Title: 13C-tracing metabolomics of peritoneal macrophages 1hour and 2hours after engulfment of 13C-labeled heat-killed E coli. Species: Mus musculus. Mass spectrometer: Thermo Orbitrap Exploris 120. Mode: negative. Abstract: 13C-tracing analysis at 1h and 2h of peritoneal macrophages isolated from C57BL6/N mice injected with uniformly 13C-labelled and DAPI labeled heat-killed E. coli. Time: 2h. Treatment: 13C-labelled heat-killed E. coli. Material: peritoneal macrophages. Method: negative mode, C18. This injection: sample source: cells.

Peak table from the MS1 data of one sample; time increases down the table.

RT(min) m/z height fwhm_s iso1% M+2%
2.84 93.824 7.5e4 4 - -
2.84 199.007 1.1e5 9 - -
2.84 166.994 1.0e5 2 - -
2.84 299.045 9.6e4 1 - -
2.85 699.980 1.1e5 2 - -
2.85 667.315 1.1e5 6 - -
2.85 410.294 9.8e4 2 - -
2.85 828.568 2.1e5 3 55 -
2.85 68.996 1.9e5 3 - -
2.85 160.937 1.7e5 3 - -
2.85 877.510 1.6e5 7 - -
2.85 521.387 1.5e5 13 - -
2.85 889.572 1.4e5 5 - -
2.85 127.341 1.4e5 2 - -
2.85 121.016 1.3e5 11 - -
2.85 240.077 1.1e5 11 - -
2.85 435.164 9.8e4 2 - -
2.85 623.215 9.7e4 2 - -
2.85 759.508 9.1e4 2 - -
2.85 513.303 8.0e4 5 - -
2.86 797.550 2.6e5 11 - -
2.86 839.958 1.7e5 4 - -
2.86 845.610 1.2e5 8 - -
2.86 365.343 1.1e5 6 - -
2.86 749.532 9.7e4 2 - -
2.86 349.073 9.7e4 3 - -
2.86 842.980 8.7e4 3 - -
2.86 167.837 1.7e5 34 - -
2.86 187.098 1.3e5 17 - -
2.86 767.542 1.3e5 1 - -
2.86 500.253 6.1e4 2 - -
2.87 545.238 2.4e5 14 - -
2.87 411.288 1.2e5 10 - -
2.87 284.268 1.0e5 2 - -
2.87 641.590 9.5e4 2 - -
2.87 735.502 9.2e4 2 - -
2.87 289.070 1.9e5 3 - -
2.87 844.564 6.7e4 2 - -
2.87 151.874 1.1e5 9 - -
2.87 443.269 8.3e4 4 - -
2.88 311.296 3.5e5 4 - -
2.88 469.283 1.2e5 5 - -
2.88 353.200 6.3e4 2 - -
2.88 389.293 2.8e5 14 - -
2.88 91.816 1.2e5 3 - -
2.88 127.341 1.2e5 2 - -
2.88 313.165 1.1e5 3 - -
2.88 341.169 9.6e4 4 - -
2.89 91.317 2.8e5 3 - -
2.89 389.296 1.7e5 2 - -
2.89 202.076 9.5e4 3 - -
2.89 168.989 8.5e4 3 - -
2.89 75.009 8.2e4 4 - -
2.89 886.454 7.7e4 3 - -
2.89 91.567 6.9e4 5 - -
2.89 771.532 6.1e4 2 - -
2.89 179.910 2.7e5 11 - -
2.89 586.362 1.9e5 8 - -
2.89 125.900 1.6e5 8 - -
2.89 850.646 1.4e5 20 - -
2.89 291.067 1.4e5 5 - -
2.89 818.953 1.4e5 3 - -
2.89 417.172 1.2e5 2 - -
2.89 147.019 1.2e5 6 - -
2.89 337.018 1.1e5 11 - -
2.89 831.594 9.8e4 9 - -
2.90 699.478 1.7e5 5 - -
2.90 112.015 1.3e5 6 - -
2.90 160.868 1.1e5 5 - -
2.90 96.020 8.4e4 2 - -
2.90 648.470 7.3e4 2 - -
2.90 345.175 6.8e4 2 - -
2.90 464.315 2.7e5 5 - -
2.90 551.363 1.2e5 5 - -
2.91 797.532 4.3e5 2 58 -
2.91 509.330 1.6e5 6 - -
2.91 149.995 1.3e5 12 - -
2.91 429.245 1.3e5 14 - -
2.91 824.574 1.2e5 4 - -
2.91 838.956 1.2e5 2 - -
2.91 148.994 1.2e5 2 - -
2.91 698.973 1.2e5 3 - -
2.91 365.294 1.1e5 4 - -
2.91 153.871 8.0e4 5 - -
2.91 430.214 6.4e4 2 - -
2.91 395.293 3.7e5 31 - -
2.91 420.153 2.8e5 9 - -
2.91 394.299 2.2e5 22 - -
2.91 847.573 1.7e5 4 86 -
2.91 746.513 1.4e5 9 - -
2.91 126.905 1.3e5 3 - -
2.91 518.281 1.1e5 17 - -
2.91 493.188 1.0e5 4 - -
2.91 307.195 9.3e4 2 - -
2.91 758.526 9.2e4 1 - -
2.91 815.563 8.5e4 3 - -
2.91 747.566 6.9e4 2 - -
2.91 83.025 4.7e5 2 - -
2.91 389.325 2.0e5 2 - -
2.91 135.042 1.4e5 6 - -
2.91 97.328 1.2e5 4 - -
2.91 587.324 1.1e5 2 - -
2.92 823.584 2.0e5 4 - -
2.92 366.222 1.3e5 11 - -
2.92 306.201 9.1e4 3 - -
2.92 519.258 9.0e4 4 - -
2.92 792.576 1.2e5 2 - -
2.92 523.341 1.1e5 2 - -
2.92 808.562 9.1e4 3 - -
2.92 396.296 8.7e4 5 - -
2.93 331.264 4.9e5 2 - -
2.93 267.233 1.6e5 2 - -
2.93 501.230 1.0e5 2 - -
2.93 275.060 9.9e4 5 - -
2.93 675.497 9.8e4 10 - -
2.93 91.816 9.6e4 1 - -
2.93 525.357 9.5e4 7 - -
2.93 178.913 9.4e4 4 - -
2.93 613.560 8.3e4 3 - -
2.93 365.284 2.8e5 18 - -
2.93 91.317 2.6e5 1 - -
2.93 458.261 1.6e5 3 - -
2.93 242.176 1.6e5 5 - -
2.93 134.865 1.6e5 5 - -
2.93 411.234 1.3e5 20 - -
2.93 192.083 1.1e5 2 - -
2.93 275.050 1.0e5 2 - -
2.93 407.060 9.1e4 5 - -
2.93 413.231 8.7e4 3 - -
2.93 363.249 8.5e4 3 - -
2.93 667.315 7.6e4 4 - -
2.93 661.560 7.5e4 2 - -
2.94 763.511 1.3e5 15 - -
2.94 255.088 1.1e5 4 - -
2.94 845.633 8.7e4 4 - -
2.94 88.004 8.7e4 1 - -
2.94 370.269 8.4e4 3 - -
2.94 479.118 2.0e5 6 - -
2.94 160.937 1.8e5 2 - -
2.94 65.015 1.5e5 2 - -
2.94 656.458 1.5e5 14 - -
2.94 712.486 1.3e5 4 83 -
2.94 698.470 1.2e5 2 - -
2.94 389.286 1.1e5 3 - -
2.94 510.342 9.8e4 5 - -
2.94 207.106 9.0e4 2 - -
2.94 168.989 8.8e4 2 - -
2.94 564.251 7.3e4 5 - -
2.94 774.637 7.1e4 2 - -
2.95 585.360 5.2e5 79 - -
2.95 127.341 1.5e5 2 - -
2.95 539.391 9.8e4 2 - -
2.95 759.508 8.7e4 4 - -
2.95 660.381 8.4e4 5 - -
2.95 240.077 9.6e4 4 - -
2.95 100.926 7.6e4 2 - -
2.96 347.262 1.3e5 3 - -
2.96 349.073 9.6e4 3 - -
2.96 96.922 1.1e5 6 - -
2.96 752.537 8.3e4 8 - -
2.96 158.912 1.4e5 5 - -
2.96 686.973 1.1e5 2 - -
2.96 313.165 6.8e4 4 - -
2.96 368.250 6.4e4 2 - -
2.97 902.522 1.6e5 15 - -
2.97 160.911 1.2e5 12 - -
2.97 370.262 3.4e5 21 - -
2.97 91.317 2.9e5 5 - -
2.97 83.058 1.6e5 2 - -
2.97 148.994 1.0e5 4 - -
2.97 121.016 9.8e4 4 - -
2.98 367.246 2.7e5 10 - -
2.98 248.973 2.0e5 4 - -
2.98 712.487 1.5e5 3 - -
2.98 451.292 1.4e5 5 - -
2.98 763.571 1.2e5 4 - -
2.98 141.936 8.3e4 2 - -
2.98 546.240 8.1e4 2 - -
2.98 768.553 7.4e4 2 - -
2.98 501.230 6.9e4 1 - -
2.98 160.868 1.9e5 4 - -
2.98 423.145 1.4e5 2 - -
2.98 661.376 9.2e4 4 - -
2.99 488.271 2.5e5 7 - -
2.99 389.326 1.9e5 5 - -
2.99 847.445 1.6e5 2 63 -
2.99 389.322 1.5e5 3 - -
2.99 112.999 1.2e5 4 - -
2.99 366.222 1.2e5 3 - -
2.99 733.434 1.2e5 6 - -
2.99 327.180 9.7e4 8 - -
2.99 420.153 2.6e5 8 - -
2.99 770.530 2.2e5 2 - -
2.99 573.322 1.3e5 6 - -
2.99 353.200 9.2e4 5 - -
2.99 526.377 9.2e4 2 - -
2.99 365.234 8.9e4 4 - -
2.99 443.225 8.1e4 2 - -
2.99 117.933 8.1e4 2 - -
2.99 845.610 7.2e4 3 - -
2.99 118.016 7.0e4 3 - -
3.00 134.897 4.0e5 3 - -
3.00 116.926 3.7e5 4 - -
3.00 134.891 1.8e5 5 - -
3.00 379.083 1.1e5 2 - -
3.00 852.506 8.8e4 4 - -
3.00 134.866 8.1e4 6 - -
3.00 686.471 7.1e4 2 - -
3.00 681.551 2.1e5 11 - -
3.00 739.512 1.4e5 8 - -
3.00 80.002 1.4e5 10 - -
3.00 824.574 1.3e5 8 - -
3.00 538.396 1.2e5 4 - -
3.00 929.605 1.1e5 3 - -
3.00 65.482 9.2e4 13 - -
3.00 202.082 8.5e4 3 - -
3.00 847.581 7.7e4 2 - -
3.01 521.219 1.1e5 4 - -
3.01 845.632 1.1e5 2 - -
3.01 207.106 9.3e4 2 - -
3.01 799.553 9.2e4 3 - -
3.01 513.303 8.8e4 2 - -
3.01 147.019 8.5e4 5 - -
3.01 83.025 5.3e5 1 - -
3.01 160.937 2.3e5 4 - -
3.01 597.368 1.4e5 2 - -
3.01 396.296 1.3e5 9 - -
3.01 751.549 1.1e5 7 - -
3.01 613.560 1.1e5 5 - -
3.01 127.841 8.5e4 6 - -
3.01 171.048 7.4e4 2 - -
3.01 802.554 1.3e5 5 - -
3.01 824.647 1.0e5 6 - -
3.02 561.438 3.6e5 2 - -
3.02 762.508 2.8e5 10 - -
3.02 273.075 2.8e5 18 - -
3.02 313.192 2.8e5 3 - -
3.02 417.172 1.7e5 6 - -
3.02 830.590 1.4e5 4 - -
3.02 127.341 1.4e5 3 - -
3.02 565.245 1.2e5 5 - -
3.02 88.004 1.0e5 4 - -
3.02 430.216 9.3e4 4 - -
3.02 617.482 8.4e4 4 - -
3.02 151.874 7.8e4 3 - -
3.02 291.210 4.9e5 2 20 27
3.02 138.890 3.2e5 7 - -
3.02 65.059 2.9e5 3 - -
3.02 301.239 2.4e5 2 - -
3.02 291.067 1.2e5 6 - -
3.02 587.323 1.0e5 8 - -
3.02 288.073 9.3e4 2 - -
3.02 65.170 9.1e4 3 - -
3.03 417.341 4.7e5 4 31 -
3.03 511.473 3.6e5 2 - -
3.03 495.318 2.7e5 3 - -
3.03 374.132 1.7e5 2 - -
3.03 349.073 1.2e5 3 - -
3.03 698.470 1.1e5 1 - -
3.03 663.506 1.1e5 3 - -
3.03 65.014 1.0e5 5 - -
3.03 789.591 8.8e4 2 - -
3.03 510.386 8.2e4 2 - -
3.03 348.093 6.7e4 3 - -
3.04 160.937 2.4e5 3 - -
3.04 180.034 1.4e5 19 - -
3.04 602.357 1.4e5 4 - -
3.04 731.630 1.4e5 2 - -
3.04 185.075 1.3e5 3 - -
3.04 128.035 1.2e5 4 - -
3.04 423.252 9.0e4 4 - -
3.04 141.936 8.7e4 2 - -
3.04 738.540 7.7e4 2 - -
3.04 778.576 1.2e5 4 - -
3.04 75.009 1.1e5 8 - -
3.04 699.980 8.9e4 3 - -
3.04 277.058 8.4e4 5 - -
3.04 595.388 6.6e4 2 - -
3.05 202.970 1.5e5 13 - -
3.05 562.441 1.2e5 2 - -
3.05 145.027 9.1e4 2 - -
3.05 313.165 8.3e4 3 - -
3.05 509.386 3.7e5 50 - -
3.05 513.303 1.2e5 3 - -
3.05 458.261 1.1e5 4 - -
3.05 407.266 1.0e5 2 - -
3.05 831.960 1.0e5 5 - -
3.05 588.528 1.0e5 3 - -
3.05 445.256 9.7e4 8 - -
3.05 148.994 8.5e4 2 - -
3.05 767.542 8.5e4 3 - -
3.05 501.248 8.2e4 3 - -
3.05 415.211 7.6e4 3 - -
3.05 91.317 2.6e5 5 - -
3.05 775.549 2.5e5 2 - -
3.05 127.341 1.4e5 2 - -
3.05 411.288 1.1e5 10 - -
3.05 817.952 1.1e5 4 89 -
3.05 470.261 8.9e4 3 - -
3.05 370.269 8.7e4 2 - -
3.05 75.395 5.8e4 2 - -
3.06 134.897 3.7e5 4 - -
3.06 509.382 3.2e5 44 - -
3.06 656.459 1.4e5 6 - -
3.06 509.394 1.3e5 4 - -
3.06 423.145 9.1e4 10 - -
3.06 445.248 9.0e4 5 - -
3.06 91.816 9.0e4 2 - -
3.06 347.262 8.4e4 2 - -
3.06 929.606 7.5e4 2 - -
3.06 173.045 7.5e4 2 - -
3.06 434.169 7.2e4 3 - -
3.06 331.284 7.0e4 3 - -
3.06 753.589 6.8e4 2 - -
3.06 115.004 6.6e4 5 - -
3.06 410.294 5.4e4 3 - -
3.06 144.042 9.7e4 4 - -
3.06 345.174 8.4e4 8 - -
3.06 825.578 6.5e4 2 - -
3.07 377.237 1.8e5 2 - -
3.07 742.539 1.1e5 7 - -
3.07 178.913 8.6e4 2 - -
3.07 501.229 8.1e4 3 - -
3.07 712.987 6.5e4 3 - -
3.07 581.402 6.5e4 3 - -
3.07 383.257 1.1e5 9 - -
3.07 263.950 6.7e4 3 - -
3.07 199.007 6.1e4 4 - -
3.08 317.225 2.4e5 2 - -
3.08 291.066 1.1e5 2 - -
3.08 126.905 8.7e4 6 - -
3.08 365.292 8.0e4 2 - -
3.08 896.587 2.7e5 4 74 57
3.08 160.937 2.5e5 2 - -
3.08 343.177 2.4e5 46 - -
3.08 591.333 2.2e5 3 - -
3.08 127.341 1.4e5 2 - -
3.08 366.283 1.0e5 2 - -
3.08 699.477 9.4e4 5 - -
3.08 764.523 8.9e4 2 - -
3.08 705.579 8.8e4 3 - -
3.08 457.275 8.8e4 5 - -
3.08 799.553 7.2e4 3 - -
3.08 419.133 6.9e4 2 - -
3.09 134.897 4.0e5 4 - -
3.09 573.323 1.2e5 5 - -
3.09 903.524 1.1e5 11 - -
3.09 844.481 1.1e5 5 - -
3.09 819.594 1.0e5 5 - -
3.09 119.947 8.5e4 4 - -
3.09 88.004 7.8e4 2 - -
3.09 443.225 7.3e4 3 - -
3.09 723.497 6.9e4 1 - -
3.09 229.067 1.1e5 9 - -
3.09 525.357 8.0e4 7 - -
3.09 240.081 5.2e4 2 - -
3.10 419.169 9.7e4 4 - -
3.10 305.216 8.8e4 2 - -
3.10 176.884 7.8e4 2 - -
3.10 379.082 6.1e4 3 - -
3.10 482.334 2.1e5 7 - -
3.10 682.591 1.3e5 18 - -
3.10 523.341 1.3e5 14 - -
3.10 471.274 1.3e5 8 - -
3.10 94.981 1.1e5 6 - -
3.10 673.966 8.4e4 2 - -
3.10 738.540 8.4e4 2 - -
3.10 103.040 7.7e4 2 - -
3.10 752.538 7.2e4 2 - -
3.10 369.268 5.3e5 6 12 -
3.10 351.231 1.4e5 5 - -
3.10 357.132 9.0e4 3 - -
3.11 178.067 8.1e4 5 - -
3.11 509.342 2.1e5 11 - -
3.11 134.891 1.4e5 5 - -
3.11 112.015 1.0e5 3 - -
3.11 141.924 7.5e4 3 - -
3.12 344.170 2.5e5 2 - -
3.12 127.341 1.5e5 2 - -
3.12 125.900 1.4e5 7 - -
3.12 521.387 1.1e5 5 - -
3.12 168.989 1.0e5 3 - -
3.12 458.261 1.0e5 4 - -
3.12 650.305 8.4e4 4 - -
3.12 118.016 7.6e4 2 - -
3.12 80.975 2.5e5 40 - -
3.12 371.138 8.3e4 2 - -
3.12 433.333 6.0e4 3 - -
3.13 575.249 1.1e5 5 - -
3.13 116.934 1.1e5 3 - -
3.13 119.933 1.0e5 3 - -
3.13 102.957 9.7e4 5 - -
3.13 451.292 8.4e4 1 - -
3.13 83.025 3.0e5 2 - -
3.13 160.943 1.2e5 14 - -
3.13 611.329 1.1e5 3 - -
3.13 313.165 9.7e4 4 - -
3.13 521.397 9.6e4 5 - -
3.13 404.140 5.4e4 2 - -
3.14 121.016 1.2e5 11 - -
